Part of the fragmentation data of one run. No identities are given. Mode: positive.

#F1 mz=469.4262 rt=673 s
81.071 25%,
124.050 20%,
139.108 28%,
152.118 18%,
161.105 20%,
189.055 28%,
229.084 27%,
243.099 30%,
245.118 24%,
257.077 24%,
335.121 39%,
343.277 21%,
423.328 20%,
431.439 27%,
451.415 21%,
452.420 33%,
467.308 28%,
469.424 100%

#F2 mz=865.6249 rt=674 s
171.082 3%,
227.031 3%,
260.231 3%,
265.087 5%,
267.064 7%,
291.107 3%,
307.202 3%,
363.176 3%,
393.182 3%,
461.213 4%,
476.220 4%,
617.256 6%,
626.310 3%,
640.363 3%,
655.341 3%,
848.550 3%,
862.671 3%,
865.619 100%

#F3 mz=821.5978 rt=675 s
183.077 2%,
189.054 1%,
200.079 1%,
217.111 2%,
229.084 4%,
245.085 1%,
335.126 2%,
349.140 4%,
349.248 1%,
497.268 32%,
498.270 11%,
499.269 3%,
646.317 2%,
802.617 1%,
818.495 2%,
819.311 1%,
819.504 2%,
821.599 100%

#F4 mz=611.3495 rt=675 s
121.029 30%,
161.135 17%,
237.105 10%,
303.110 12%,
319.180 18%,
331.106 19%,
349.159 12%,
425.183 16%,
439.205 32%,
440.210 23%,
457.206 26%,
525.276 66%,
526.281 13%,
593.340 100%,
593.399 12%,
594.339 50%,
609.339 13%,
611.352 83%

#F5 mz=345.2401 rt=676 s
81.030 100%,
109.105 14%,
119.077 14%,
125.056 63%,
137.134 12%,
162.133 13%,
165.070 14%,
223.082 15%,
227.071 20%,
243.064 12%,
243.172 64%,
244.174 13%,
249.998 17%,
261.177 17%,
299.887 14%,
343.142 13%,
343.227 18%,
345.237 71%

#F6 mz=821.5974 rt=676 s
119.084 3%,
201.091 2%,
217.120 4%,
233.107 2%,
281.113 2%,
312.130 3%,
345.153 3%,
349.198 3%,
355.322 2%,
388.168 3%,
427.242 3%,
472.215 3%,
497.261 10%,
498.266 6%,
499.252 3%,
817.539 2%,
819.556 3%,
821.597 100%

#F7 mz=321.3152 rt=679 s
85.066 62%,
127.072 53%,
146.106 41%,
151.107 43%,
156.982 51%,
165.160 57%,
173.016 69%,
175.146 85%,
185.058 53%,
213.061 56%,
239.993 44%,
263.134 68%,
281.077 88%,
297.108 63%,
300.341 56%,
317.100 51%,
319.169 44%,
321.320 100%

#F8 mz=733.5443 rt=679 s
107.049 3%,
163.150 1%,
173.095 1%,
175.115 1%,
182.032 1%,
187.075 2%,
252.177 1%,
304.262 2%,
306.279 1%,
311.108 1%,
337.198 1%,
338.099 4%,
401.766 1%,
408.255 4%,
418.233 1%,
536.503 1%,
570.507 2%,
733.544 100%

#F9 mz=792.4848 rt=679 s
121.028 16%,
122.036 6%,
161.137 6%,
166.050 14%,
173.058 4%,
193.087 4%,
199.077 5%,
199.109 7%,
229.121 5%,
253.127 6%,
257.081 5%,
396.253 6%,
397.260 4%,
458.189 4%,
774.471 6%,
789.404 4%,
790.514 6%,
792.486 100%

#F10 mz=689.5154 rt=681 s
127.119 1%,
161.130 1%,
173.127 1%,
175.039 3%,
191.178 1%,
195.065 1%,
201.055 1%,
229.086 19%,
229.137 1%,
230.086 3%,
324.925 1%,
338.108 1%,
451.231 1%,
567.264 1%,
621.318 1%,
687.394 2%,
687.487 3%,
689.516 100%

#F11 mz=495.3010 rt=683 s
119.086 15%,
189.163 14%,
197.069 15%,
198.037 15%,
220.112 33%,
231.099 15%,
235.137 17%,
250.157 59%,
251.071 32%,
265.082 100%,
266.085 26%,
267.099 47%,
268.091 25%,
337.235 15%,
355.267 21%,
359.212 15%,
493.391 19%,
495.303 60%

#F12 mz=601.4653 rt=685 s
147.045 7%,
159.116 3%,
161.132 3%,
183.099 2%,
210.089 2%,
217.121 2%,
243.172 3%,
269.190 2%,
345.240 7%,
346.247 4%,
381.207 5%,
440.255 2%,
522.399 3%,
598.372 2%,
598.449 18%,
599.390 2%,
599.452 8%,
601.466 100%

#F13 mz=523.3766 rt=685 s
121.100 13%,
149.095 10%,
157.077 9%,
159.036 10%,
165.092 9%,
179.068 10%,
182.101 11%,
210.197 11%,
265.088 20%,
266.156 15%,
285.070 11%,
299.092 14%,
339.717 9%,
421.305 51%,
422.313 24%,
520.390 13%,
521.373 20%,
523.384 100%

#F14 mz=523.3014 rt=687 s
80.947 3%,
123.044 4%,
175.039 4%,
184.899 3%,
203.067 4%,
204.075 4%,
215.073 3%,
265.087 9%,
267.060 14%,
267.100 7%,
279.270 3%,
285.072 3%,
293.143 4%,
321.161 5%,
341.136 3%,
419.292 3%,
521.374 6%,
523.303 100%

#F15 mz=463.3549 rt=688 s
109.063 2%,
135.083 2%,
163.146 2%,
174.020 1%,
187.077 1%,
189.094 2%,
220.104 2%,
231.073 2%,
317.165 2%,
326.040 2%,
327.040 2%,
350.201 1%,
391.367 2%,
394.756 3%,
424.325 2%,
461.237 2%,
461.338 3%,
463.355 100%

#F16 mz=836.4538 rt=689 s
121.028 17%,
150.054 7%,
155.087 15%,
166.050 41%,
167.053 7%,
173.097 43%,
189.054 30%,
267.103 6%,
269.117 65%,
270.121 6%,
328.189 10%,
347.130 12%,
396.254 100%,
397.257 28%,
441.203 29%,
442.207 12%,
573.487 21%,
574.496 9%

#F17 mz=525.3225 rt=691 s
99.080 1%,
107.056 1%,
175.036 1%,
177.165 1%,
182.096 1%,
189.057 1%,
203.072 2%,
229.077 1%,
259.190 1%,
265.079 1%,
281.076 1%,
393.236 1%,
421.324 1%,
523.235 2%,
523.310 9%,
523.377 2%,
523.413 1%,
525.324 100%

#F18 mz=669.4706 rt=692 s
81.031 8%,
125.057 9%,
133.099 3%,
164.152 5%,
167.105 3%,
229.084 3%,
333.202 13%,
334.200 3%,
345.242 31%,
349.137 7%,
428.296 8%,
429.295 3%,
479.239 4%,
544.411 3%,
623.027 4%,
667.356 4%,
667.455 8%,
669.471 100%

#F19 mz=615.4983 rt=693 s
147.113 18%,
161.130 22%,
177.060 18%,
213.055 23%,
213.155 29%,
217.122 21%,
220.185 21%,
227.172 25%,
241.187 22%,
271.210 26%,
335.256 25%,
378.251 21%,
612.384 30%,
612.483 23%,
613.362 21%,
613.417 25%,
613.518 19%,
615.490 100%

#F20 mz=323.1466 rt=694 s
123.043 8%,
137.058 6%,
155.087 15%,
178.028 7%,
179.078 7%,
240.230 7%,
261.110 7%,
261.883 6%,
270.284 8%,
271.097 9%,
281.075 16%,
282.087 7%,
285.111 9%,
294.073 11%,
297.119 12%,
299.104 8%,
321.151 14%,
323.144 100%

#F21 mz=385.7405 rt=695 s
81.032 100%,
99.041 56%,
129.982 60%,
158.017 81%,
159.118 87%,
166.200 56%,
178.107 51%,
179.036 54%,
228.008 54%,
230.035 66%,
281.274 63%,
282.093 51%,
286.996 63%,
304.268 51%,
338.341 59%,
345.249 93%,
368.773 60%,
384.196 74%

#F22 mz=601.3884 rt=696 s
150.056 4%,
161.127 6%,
163.144 6%,
185.132 6%,
217.118 4%,
283.110 4%,
297.215 4%,
325.149 11%,
339.162 17%,
345.244 10%,
381.208 100%,
382.205 30%,
383.218 6%,
440.243 5%,
507.433 4%,
598.479 4%,
599.463 18%,
601.389 38%

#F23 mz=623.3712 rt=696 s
121.028 4%,
163.149 6%,
197.086 4%,
233.193 5%,
296.259 3%,
313.276 4%,
323.199 4%,
335.193 4%,
403.190 40%,
404.190 11%,
405.205 5%,
497.411 11%,
498.425 6%,
620.438 5%,
621.300 11%,
621.365 5%,
621.448 10%,
623.370 100%

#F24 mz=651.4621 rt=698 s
109.098 7%,
133.102 7%,
244.181 9%,
247.161 8%,
266.088 11%,
314.144 8%,
317.204 24%,
327.145 7%,
365.119 7%,
373.237 13%,
412.304 15%,
469.126 8%,
531.254 7%,
630.404 7%,
648.415 18%,
648.496 9%,
649.422 7%,
651.464 100%

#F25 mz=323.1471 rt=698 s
137.059 11%,
142.023 11%,
183.084 11%,
190.097 9%,
211.078 12%,
219.183 14%,
229.087 10%,
239.067 12%,
241.049 18%,
255.061 12%,
259.094 13%,
271.096 21%,
281.086 27%,
285.118 24%,
297.106 12%,
321.131 12%,
321.212 11%,
323.148 100%

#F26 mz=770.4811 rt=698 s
107.088 7%,
121.029 33%,
133.102 8%,
147.116 8%,
155.088 6%,
173.095 31%,
239.141 9%,
311.147 6%,
588.334 6%,
590.521 13%,
591.520 6%,
684.408 6%,
766.530 10%,
767.466 9%,
767.552 19%,
768.468 9%,
768.556 12%,
770.480 100%

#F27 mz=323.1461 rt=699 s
123.036 9%,
128.065 8%,
155.094 7%,
183.086 8%,
199.113 9%,
212.052 8%,
213.058 7%,
225.093 11%,
241.060 7%,
253.090 6%,
255.067 7%,
269.077 8%,
281.083 27%,
282.085 7%,
285.109 6%,
294.068 10%,
321.115 7%,
323.146 100%

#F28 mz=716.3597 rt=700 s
159.121 8%,
218.119 9%,
250.251 8%,
262.256 29%,
263.255 8%,
272.260 9%,
307.078 14%,
350.114 20%,
448.204 9%,
500.238 36%,
501.253 11%,
534.491 16%,
536.500 14%,
554.505 12%,
566.217 12%,
696.546 12%,
713.442 9%,
716.357 100%

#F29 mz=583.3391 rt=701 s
109.069 2%,
189.055 2%,
199.068 2%,
265.083 15%,
266.087 3%,
340.120 3%,
345.241 3%,
420.231 2%,
451.184 2%,
479.218 2%,
494.249 3%,
495.244 5%,
496.248 2%,
497.236 3%,
512.249 11%,
513.254 10%,
581.327 26%,
583.339 100%

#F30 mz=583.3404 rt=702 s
91.054 2%,
162.138 4%,
243.106 2%,
250.159 2%,
265.083 23%,
269.118 2%,
319.098 2%,
327.163 3%,
340.113 2%,
489.387 2%,
494.235 2%,
495.254 2%,
512.262 3%,
513.263 4%,
513.289 3%,
535.261 2%,
581.320 5%,
583.340 100%

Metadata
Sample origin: Citrus sinensis
Acquired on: maXis 4G
Preparation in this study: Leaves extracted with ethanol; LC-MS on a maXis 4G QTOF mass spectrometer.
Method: maXis 4G LC-MS
Material: leaf
Extract: ethanol
Data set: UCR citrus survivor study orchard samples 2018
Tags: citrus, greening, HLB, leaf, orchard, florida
